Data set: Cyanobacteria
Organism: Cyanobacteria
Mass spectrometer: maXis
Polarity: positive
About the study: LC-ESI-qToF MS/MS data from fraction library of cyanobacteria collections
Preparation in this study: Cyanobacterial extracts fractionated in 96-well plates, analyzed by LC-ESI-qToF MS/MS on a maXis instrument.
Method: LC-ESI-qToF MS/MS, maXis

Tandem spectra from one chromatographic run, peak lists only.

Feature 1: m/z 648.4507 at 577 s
mz,intensity
107.969,4
207.097,6
226.951,5
334.334,4
378.897,4
379.912,4
430.911,5
430.992,4
475.317,4
505.476,4
510.850,4
642.507,5
645.435,5
648.444,100

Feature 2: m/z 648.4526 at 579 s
mz,intensity
160.981,45
226.953,42
239.912,46
250.076,54
304.268,45
313.262,42
430.907,59
442.865,100
444.863,55
506.459,43
521.261,48
571.825,50
579.432,50
646.395,55

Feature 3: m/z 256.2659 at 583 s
mz,intensity
97.102,4
102.997,4
109.111,3
163.964,4
189.168,4
195.135,4
197.137,3
200.195,4
213.007,4
231.063,4
233.166,6
240.276,7
241.138,4
256.264,100

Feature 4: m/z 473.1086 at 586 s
mz,intensity
116.052,16
172.038,6
172.114,34
173.121,6
218.074,6
288.034,7
363.800,5
376.235,5
395.164,8
452.995,5
469.943,6
471.102,100
471.328,12
473.103,83

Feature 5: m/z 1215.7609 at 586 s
mz,intensity
226.953,13
279.975,11
302.968,10
362.924,10
833.797,11
899.354,8
1016.266,11
1059.235,8
1142.782,9
1187.017,8
1187.744,10
1203.897,8
1212.580,10
1215.746,100

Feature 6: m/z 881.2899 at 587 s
mz,intensity
172.114,21
173.116,10
226.946,6
288.038,6
397.323,11
430.917,6
471.102,100
472.105,30
473.100,54
474.105,13
475.098,6
476.097,7
505.463,10
507.472,8

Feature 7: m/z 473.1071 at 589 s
mz,intensity
116.051,9
128.143,6
158.967,3
172.114,20
246.002,4
250.852,3
278.827,3
285.039,4
286.034,9
287.041,4
419.973,3
471.105,100
471.324,9
473.102,49

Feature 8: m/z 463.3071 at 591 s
mz,intensity
135.120,15
141.167,14
161.960,12
242.211,47
242.285,28
243.217,39
264.758,15
270.245,56
270.315,12
271.250,34
381.823,14
410.996,12
421.243,13
463.301,100

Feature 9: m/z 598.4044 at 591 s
mz,intensity
115.072,9
226.947,9
235.134,10
235.891,8
284.818,9
326.919,9
344.225,9
430.929,9
465.871,9
587.897,11
595.370,9
595.916,11
595.955,11
598.396,100

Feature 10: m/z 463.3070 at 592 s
mz,intensity
191.977,14
209.038,15
242.211,64
242.285,38
243.210,14
264.192,15
270.245,40
271.243,22
298.276,47
299.269,34
350.315,14
423.280,13
461.782,13
463.305,100

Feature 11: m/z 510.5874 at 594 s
mz,intensity
113.135,10
184.068,11
216.923,8
244.973,15
270.011,8
285.232,8
320.873,11
368.864,8
414.984,8
469.392,8
507.488,8
508.581,100
508.772,9
510.590,20

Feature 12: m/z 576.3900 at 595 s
mz,intensity
149.095,7
188.103,4
226.951,6
314.254,4
320.694,4
506.294,4
506.458,5
565.404,4
573.402,6
573.456,10
573.901,13
574.398,6
574.437,4
576.386,100

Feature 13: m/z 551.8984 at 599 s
mz,intensity
158.972,68
177.116,83
199.059,76
254.135,68
358.279,73
418.258,69
463.258,66
482.806,71
515.448,76
516.782,69
543.390,78
550.323,78
550.360,100
551.902,76

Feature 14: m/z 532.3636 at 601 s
mz,intensity
99.986,8
226.958,9
228.951,8
232.140,12
296.127,8
319.241,7
329.265,7
341.163,7
521.862,7
522.385,8
528.810,7
530.380,8
530.530,10
532.358,100

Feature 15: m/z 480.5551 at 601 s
mz,intensity
116.129,7
135.141,9
159.962,7
242.283,7
243.940,8
329.229,7
330.255,6
345.907,7
400.225,7
437.158,7
448.460,6
449.204,7
477.328,7
480.551,100

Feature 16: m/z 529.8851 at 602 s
mz,intensity
177.114,53
235.133,63
329.245,100
333.214,67
385.386,56
437.470,57
465.214,90
487.800,61
492.563,54
522.405,66
526.624,64
526.817,64
527.323,71
529.880,70

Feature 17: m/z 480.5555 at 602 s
mz,intensity
137.126,3
167.036,4
176.119,3
186.212,3
223.821,3
243.287,4
305.279,3
329.251,4
365.819,3
437.303,3
447.449,7
450.352,3
477.342,5
480.549,100

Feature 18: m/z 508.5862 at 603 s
mz,intensity
98.918,7
210.120,6
227.952,8
229.135,5
241.122,9
304.900,5
306.916,6
349.942,6
399.938,6
464.518,7
472.245,7
506.461,6
508.580,100

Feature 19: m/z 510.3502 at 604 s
mz,intensity
65.985,6
166.092,6
232.140,5
262.135,7
272.933,5
306.899,6
397.225,6
440.014,5
467.213,5
471.106,8
499.840,7
507.473,6
508.580,100
510.343,53

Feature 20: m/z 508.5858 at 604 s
mz,intensity
133.089,8
167.068,7
218.874,8
226.956,8
238.933,8
284.331,9
287.137,8
336.262,10
455.503,10
489.790,8
503.098,8
505.452,10
506.459,11
508.581,100

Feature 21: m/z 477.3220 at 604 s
mz,intensity
137.053,19
144.959,7
167.029,8
194.086,7
290.035,8
290.303,11
329.241,9
360.324,10
366.193,7
407.843,8
474.410,10
475.331,22
475.813,7
477.320,100

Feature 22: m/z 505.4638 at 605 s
mz,intensity
162.911,51
166.094,47
184.892,40
200.866,46
232.131,55
242.289,47
256.294,50
371.153,50
388.865,41
445.988,51
474.312,53
503.330,56
503.428,47
505.466,100

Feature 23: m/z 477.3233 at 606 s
mz,intensity
137.055,3
138.060,2
153.054,3
166.092,2
210.115,2
226.957,2
365.191,2
380.227,2
438.863,2
463.820,2
474.295,1
475.325,4
475.816,2
477.322,100

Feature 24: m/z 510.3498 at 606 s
mz,intensity
135.053,5
184.216,5
210.115,5
226.949,11
279.160,5
306.895,6
319.793,5
374.832,5
470.834,5
499.364,5
499.867,5
508.328,5
508.582,100
510.344,38

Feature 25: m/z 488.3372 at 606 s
mz,intensity
226.951,6
248.161,7
262.184,9
282.874,7
322.243,6
351.188,9
352.901,6
358.774,7
404.902,5
478.322,6
485.366,6
485.847,10
486.376,5
488.332,100

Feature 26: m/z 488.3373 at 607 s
mz,intensity
188.102,10
200.102,8
208.071,7
335.161,9
374.304,7
381.349,7
412.308,8
438.316,7
444.815,8
446.143,7
477.340,6
486.499,6
488.334,100

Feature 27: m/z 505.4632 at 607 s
mz,intensity
184.890,44
185.892,25
242.280,22
256.262,23
256.303,39
265.137,23
284.288,23
284.338,28
288.941,24
397.232,26
437.188,25
466.550,25
503.812,25
505.463,100

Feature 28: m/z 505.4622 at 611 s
mz,intensity
184.887,83
270.972,46
320.865,36
348.791,51
359.330,49
388.846,40
389.863,46
431.437,38
442.156,46
464.822,36
476.336,38
499.326,44
503.555,42
505.455,100

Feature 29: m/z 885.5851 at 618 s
mz,intensity
158.967,4
189.020,5
226.954,4
236.224,5
413.267,34
414.267,17
494.563,77
495.300,100
495.571,26
496.303,38
496.571,11
497.306,4
497.571,7
883.577,4

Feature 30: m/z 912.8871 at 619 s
mz,intensity
226.950,7
362.930,6
436.841,6
451.389,5
480.567,6
520.581,9
522.597,100
523.602,42
524.602,13
692.432,5
726.828,6
824.266,5
863.160,7
909.654,9

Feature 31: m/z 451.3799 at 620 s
mz,intensity
171.061,6
201.116,6
238.176,7
239.142,5
242.859,9
264.224,6
336.904,5
371.823,8
381.814,5
383.079,7
413.268,22
415.344,5
437.203,6
451.376,100

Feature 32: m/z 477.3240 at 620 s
mz,intensity
105.070,35
171.066,36
334.275,43
339.059,28
382.347,42
409.378,28
413.258,42
440.267,28
474.302,28
474.809,30
475.095,29
475.322,100
475.405,23
475.800,41

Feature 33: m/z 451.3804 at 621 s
mz,intensity
123.079,22
182.895,23
249.913,19
334.975,23
337.859,26
381.294,21
382.831,20
391.282,18
409.693,23
413.266,100
414.279,21
447.135,32
449.141,21

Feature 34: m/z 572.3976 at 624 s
mz,intensity
147.092,9
179.002,9
202.126,9
230.123,14
235.130,16
248.125,22
400.682,9
437.190,10
460.263,14
496.297,9
505.424,9
530.531,9
570.423,9
572.393,100

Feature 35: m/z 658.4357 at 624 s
mz,intensity
184.890,10
275.143,15
360.320,11
452.389,10
454.381,11
471.107,10
486.281,17
487.293,13
524.870,11
535.701,10
546.307,13
598.408,12
639.426,12
658.427,100

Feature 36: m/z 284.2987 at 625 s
mz,intensity
215.883,1
266.282,1
267.286,1
284.296,100

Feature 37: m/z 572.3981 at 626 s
mz,intensity
119.060,7
192.100,6
230.120,11
233.098,6
247.108,7
248.126,21
266.146,7
288.121,7
400.245,17
402.245,7
460.267,15
512.365,8
568.869,7
572.391,100

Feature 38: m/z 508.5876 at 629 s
mz,intensity
143.038,3
242.273,3
269.308,3
270.313,3
306.900,7
343.264,4
466.510,4
471.307,5
488.168,4
490.912,3
491.141,3
505.335,4
505.462,4
508.580,100

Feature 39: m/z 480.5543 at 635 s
mz,intensity
206.867,2
226.949,2
248.245,2
277.913,2
281.244,2
281.972,2
371.159,2
381.296,2
409.293,2
413.268,3
447.433,2
465.408,3
478.335,4
480.548,100

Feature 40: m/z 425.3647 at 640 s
mz,intensity
119.036,5
163.114,6
183.062,8
184.889,7
286.311,6
330.267,5
346.266,5
378.222,5
412.182,5
425.361,100

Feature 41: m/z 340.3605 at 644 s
mz,intensity
123.116,3
133.965,3
134.939,4
156.888,3
195.169,3
240.239,4
242.251,4
321.310,3
338.343,11
340.357,100

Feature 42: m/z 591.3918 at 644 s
mz,intensity
150.064,9
184.887,14
226.951,10
252.880,20
297.233,9
306.886,12
328.178,10
388.846,16
389.847,12
456.835,19
588.472,9
589.396,20
589.443,100
591.386,69

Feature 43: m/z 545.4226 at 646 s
mz,intensity
148.937,5
155.069,5
161.082,5
226.950,5
263.128,4
418.265,6
419.272,5
420.287,15
448.866,5
450.864,5
467.551,4
543.392,5
543.565,6
545.415,100

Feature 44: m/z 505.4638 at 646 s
mz,intensity
184.886,100
186.892,34
190.905,33
202.992,37
263.127,31
320.866,38
321.863,27
378.663,32
388.840,47
389.851,27
392.091,27
404.256,27
444.197,35
479.779,28

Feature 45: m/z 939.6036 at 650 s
mz,intensity
226.951,13
252.876,3
301.224,2
400.808,3
430.910,4
465.230,3
483.339,3
522.597,3
557.177,3
634.872,3
661.402,3
935.462,3
937.886,3
939.594,100

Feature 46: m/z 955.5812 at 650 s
mz,intensity
111.114,27
158.964,34
177.132,28
216.938,28
226.954,100
242.926,26
362.922,38
430.924,27
473.856,29
509.599,27
571.879,27
675.340,27
677.367,31
732.856,33

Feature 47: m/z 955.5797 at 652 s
mz,intensity
158.964,3
175.077,3
200.957,3
226.960,6
259.906,3
294.963,4
430.918,5
442.886,4
444.857,4
466.536,9
507.131,3
651.853,3
952.680,3
955.569,100

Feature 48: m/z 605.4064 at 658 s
mz,intensity
225.076,6
226.956,10
268.963,6
281.180,5
381.148,7
402.783,5
442.871,6
493.283,5
534.825,4
563.002,4
603.013,5
603.411,26
603.460,14
605.406,100

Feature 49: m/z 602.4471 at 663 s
mz,intensity
133.066,42
161.061,24
179.070,32
189.054,30
207.066,66
225.076,77
263.116,30
321.133,38
433.254,47
493.279,29
545.380,34
546.376,22
600.429,42
602.440,100

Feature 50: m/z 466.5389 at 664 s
mz,intensity
97.125,3
151.148,2
214.260,2
226.914,3
226.952,6
290.889,2
342.373,2
348.421,2
352.811,2
362.101,2
463.780,2
464.520,6
466.534,100

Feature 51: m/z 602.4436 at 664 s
mz,intensity
128.954,21
179.070,30
207.068,23
225.076,73
226.954,52
321.139,24
430.915,19
433.256,51
488.298,24
493.270,24
545.379,34
546.384,37
600.420,24
602.437,100

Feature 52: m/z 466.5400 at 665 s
mz,intensity
167.158,3
226.951,2
243.291,3
268.228,3
270.250,4
270.312,4
327.023,3
432.907,3
463.202,3
464.520,2
466.534,100

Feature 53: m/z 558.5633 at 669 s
mz,intensity
158.962,12
221.116,6
226.951,15
306.910,6
350.809,4
352.896,9
354.048,4
516.519,5
554.366,4
555.195,5
555.835,11
556.360,6
556.548,9
558.556,100

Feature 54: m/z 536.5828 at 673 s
mz,intensity
256.265,5
283.315,5
284.294,13
312.337,5
362.913,6
366.409,5
400.822,4
453.784,6
469.943,4
506.267,7
521.586,4
533.815,6
533.865,6
536.577,100

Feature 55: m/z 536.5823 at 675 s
mz,intensity
226.949,100
278.786,50
284.293,71
285.295,95
362.915,67
432.297,57
453.782,58
468.347,60
471.793,52
482.544,49
521.597,70
533.317,49
533.369,61
534.583,49

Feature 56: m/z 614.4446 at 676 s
mz,intensity
243.939,10
252.867,6
291.167,7
320.868,9
390.194,10
393.184,6
414.160,6
459.248,5
502.317,25
503.314,12
505.192,8
611.303,7
611.396,8
614.440,100

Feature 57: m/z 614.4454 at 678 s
mz,intensity
226.955,95
243.944,55
320.298,44
362.925,58
372.165,61
379.954,43
390.182,94
395.935,41
430.924,63
446.252,54
502.317,100
503.317,70
558.384,54
584.388,42

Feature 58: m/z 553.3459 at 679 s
mz,intensity
185.892,5
226.948,11
369.796,5
441.215,17
463.429,5
497.279,100
498.287,27
499.286,12
515.286,5
528.823,6
533.557,6
550.352,6
550.626,13
551.636,12

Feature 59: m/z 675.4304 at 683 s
mz,intensity
132.990,13
146.115,15
216.900,10
216.924,10
226.949,17
303.044,8
334.931,8
582.500,10
631.451,8
671.658,10
673.428,8
673.522,11
673.559,24
675.423,100

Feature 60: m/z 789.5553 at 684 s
mz,intensity
207.102,11
226.951,26
235.096,12
261.076,11
279.085,14
280.085,12
305.144,10
362.927,12
430.942,12
677.418,14
729.526,13
786.521,11
787.561,11
789.547,100
